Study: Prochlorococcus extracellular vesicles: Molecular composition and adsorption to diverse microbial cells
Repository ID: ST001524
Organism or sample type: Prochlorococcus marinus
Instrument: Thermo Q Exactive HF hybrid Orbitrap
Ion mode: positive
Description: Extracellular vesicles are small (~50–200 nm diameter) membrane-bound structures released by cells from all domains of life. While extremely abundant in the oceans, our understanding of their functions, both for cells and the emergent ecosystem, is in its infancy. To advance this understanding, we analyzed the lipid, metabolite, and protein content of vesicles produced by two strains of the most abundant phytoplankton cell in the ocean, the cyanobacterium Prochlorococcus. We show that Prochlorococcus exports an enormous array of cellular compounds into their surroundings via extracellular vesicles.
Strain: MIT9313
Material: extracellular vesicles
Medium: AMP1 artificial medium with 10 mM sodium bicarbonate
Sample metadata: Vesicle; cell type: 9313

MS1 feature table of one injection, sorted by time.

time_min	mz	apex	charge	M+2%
24.23	666.794	5.0e5	-	-
24.23	746.684	5.0e5	-	-
24.23	874.661	4.6e5	-	-
24.23	750.778	3.9e5	-	-
24.23	830.697	3.7e5	-	-
24.23	728.796	3.7e5	-	-
24.23	790.679	3.6e5	-	-
24.23	852.680	3.4e5	-	-
24.23	766.750	2.8e5	-	-
24.23	250.051	2.5e5	-	-
24.23	476.815	2.4e5	-	-
24.24	498.829	5.3e5	-	-
24.24	536.759	5.0e5	-	-
24.24	602.731	4.5e5	-	-
24.24	644.812	4.5e5	-	-
24.24	252.907	4.1e5	-	-
24.24	618.705	3.6e5	-	-
24.24	604.794	3.1e5	-	-
24.24	205.957	3.0e5	-	-
24.24	704.750	2.9e5	-	-
24.24	762.691	2.9e5	-	-
24.24	230.908	2.7e5	-	-
24.24	620.767	2.5e5	-	-
24.24	806.650	2.5e5	-	-
24.24	188.942	2.2e5	-	-
24.26	802.707	5.2e5	-	-
24.26	598.785	5.2e5	-	-
24.26	594.723	4.3e5	-	-
24.26	682.768	4.2e5	-	-
24.26	480.819	4.1e5	-	-
24.26	740.705	4.0e5	-	-
24.26	476.847	3.9e5	-	-
24.26	536.785	3.8e5	-	-
24.26	348.842	3.8e5	-	-
24.26	474.786	3.0e5	-	-
24.26	880.682	2.9e5	-	-
24.26	744.771	2.8e5	-	-
24.26	160.965	2.5e5	-	-
24.27	700.688	5.1e5	-	-
24.27	634.742	4.8e5	-	-
24.27	656.698	4.4e5	-	-
24.27	678.707	4.2e5	-	-
24.27	738.645	3.6e5	-	-
24.27	242.885	3.3e5	-	-
24.27	514.770	3.2e5	-	-
24.27	716.662	3.2e5	-	-
24.27	470.807	3.1e5	-	-
24.27	119.982	2.9e5	-	-
24.27	528.714	2.2e5	-	-
24.27	654.746	2.1e5	-	-
24.29	712.717	5.2e5	-	-
24.29	364.816	5.1e5	-	-
24.29	632.680	5.0e5	-	-
24.29	512.741	4.9e5	-	-
24.29	614.759	4.7e5	-	-
24.29	446.767	4.4e5	-	-
24.29	512.766	4.1e5	-	-
24.29	572.743	4.0e5	-	-
24.29	656.726	4.0e5	-	-
24.29	406.776	3.8e5	-	-
24.29	246.882	3.8e5	-	-
24.29	552.731	3.6e5	-	-
24.29	734.698	3.6e5	-	-
24.29	256.860	3.5e5	-	-
24.29	774.718	3.5e5	-	-
24.29	532.807	3.4e5	-	-
24.29	514.803	3.3e5	-	-
24.29	566.708	3.2e5	-	-
24.29	698.742	3.0e5	-	-
24.29	650.715	2.8e5	-	-
24.29	552.759	2.7e5	-	-
24.29	530.777	2.7e5	-	-
24.29	616.789	2.7e5	-	-
24.29	342.835	2.5e5	-	-
24.29	676.760	2.5e5	-	-
24.29	694.679	2.4e5	-	-
24.29	738.728	2.4e5	-	-
24.29	392.864	2.3e5	-	-
24.29	562.762	2.2e5	-	-
24.29	544.753	2.0e5	-	-
24.29	608.751	2.0e5	-	-
24.30	628.735	5.2e5	-	-
24.30	346.838	4.8e5	-	-
24.30	496.792	4.6e5	-	-
24.30	164.898	3.8e5	-	-
24.30	420.752	3.7e5	-	-
24.30	460.744	3.5e5	-	-
24.30	342.861	3.0e5	-	-
24.30	384.794	3.0e5	-	-
24.30	818.681	2.7e5	-	-
24.30	504.735	2.6e5	-	-
24.30	728.690	2.2e5	-	-
24.30	138.919	2.2e5	-	-
24.30	364.849	2.1e5	-	-
24.30	594.807	2.0e5	-	-
24.30	462.739	1.9e5	-	-
24.30	508.795	1.7e5	-	-
24.30	634.704	1.7e5	-	-
24.30	636.705	1.6e5	-	-
24.32	592.777	5.1e5	-	-
24.32	632.764	3.1e5	-	-
24.32	340.804	2.9e5	-	-
24.32	492.821	2.8e5	-	-
24.32	354.780	2.6e5	-	-
24.32	648.737	2.3e5	-	-
24.32	460.770	2.2e5	-	-
24.32	484.763	2.2e5	-	-
24.32	408.803	2.0e5	-	-
24.32	462.769	2.0e5	-	-
24.32	180.872	1.9e5	-	-
24.32	618.731	1.9e5	-	-
24.32	568.704	1.9e5	-	-
24.32	276.832	1.6e5	-	-
24.33	326.887	3.5e5	-	-
24.33	310.879	3.5e5	-	-
24.33	300.841	3.4e5	-	-
24.33	528.740	3.0e5	-	-
24.33	422.814	3.0e5	-	-
24.33	260.883	2.9e5	-	-
24.33	432.851	2.4e5	-	-
24.33	554.789	2.3e5	-	-
24.33	492.790	2.3e5	-	-
24.33	286.868	2.2e5	-	-
24.33	754.700	2.2e5	-	-
24.33	570.763	2.1e5	-	-
24.33	530.743	2.0e5	-	-
24.33	262.856	2.0e5	-	-
24.33	424.779	1.8e5	-	-
24.33	230.913	1.5e5	-	-
24.35	446.795	4.9e5	-	-
24.35	380.790	4.1e5	-	-
24.35	314.819	2.8e5	-	-
24.35	340.797	2.5e5	-	-
24.35	218.896	2.4e5	-	-
24.35	464.799	2.4e5	-	-
24.35	386.824	2.3e5	-	-
24.35	486.781	2.3e5	-	-
24.35	578.737	2.2e5	-	-
24.35	356.805	2.1e5	-	-
24.35	472.772	1.9e5	-	-
24.35	392.826	1.9e5	-	-
24.35	508.763	1.9e5	-	-
24.36	284.867	3.4e5	-	-
24.36	448.825	3.2e5	-	-
24.36	548.781	2.8e5	-	-
24.36	234.869	2.6e5	-	-
24.36	402.798	2.1e5	-	-
24.36	356.771	1.9e5	-	-
24.38	182.902	4.5e5	-	-
24.38	198.876	3.9e5	-	-
24.38	244.908	3.3e5	-	-
24.38	260.850	3.2e5	-	-
24.38	274.858	3.1e5	-	-
24.38	264.886	3.0e5	-	-
24.38	302.842	3.0e5	-	-
24.38	422.777	2.6e5	-	-
24.38	280.860	2.5e5	-	-
24.38	252.844	2.4e5	-	-
24.38	268.890	2.2e5	-	-
24.38	290.800	2.1e5	-	-
24.38	318.816	2.0e5	-	-
24.38	364.843	1.9e5	-	-
24.38	309.883	1.8e5	-	-
24.38	182.140	1.7e5	-	-
24.38	136.950	1.6e5	-	-
24.38	366.840	1.5e5	-	-
24.38	380.817	1.3e5	-	-
24.39	219.930	3.3e5	-	-
24.39	344.858	2.8e5	-	-
24.39	338.819	2.2e5	-	-
24.39	238.868	2.2e5	-	-
24.39	276.824	1.9e5	-	-
24.39	382.814	1.8e5	-	-
24.39	222.894	1.8e5	-	-
24.39	316.816	1.4e5	-	-
24.39	214.850	1.1e5	-	-
24.41	212.852	4.2e5	-	-
24.41	220.858	1.7e5	-	-
24.41	176.894	1.6e5	-	-
24.41	178.903	1.2e5	-	-
24.41	227.937	1.2e5	-	-
24.42	137.980	4.4e5	-	-
24.42	199.949	3.7e5	-	-
24.42	152.920	3.1e5	-	-
24.42	276.850	2.3e5	-	-
24.42	360.833	2.1e5	-	-
24.42	179.007	2.0e5	-	-
24.44	238.894	4.6e5	-	-
24.44	322.845	2.0e5	-	-
24.44	122.970	1.5e5	-	-
24.44	177.976	9.7e4	-	-
24.44	300.901	6.9e4	-	-
24.45	203.956	3.0e5	-	-
24.45	254.868	2.0e5	-	-
24.45	316.837	1.8e5	-	-
24.45	104.082	1.6e5	-	-
24.45	292.825	7.4e4	-	-
24.47	185.115	9.3e4	-	-
24.50	300.862	3.0e5	-	-
24.50	260.876	3.0e5	-	-
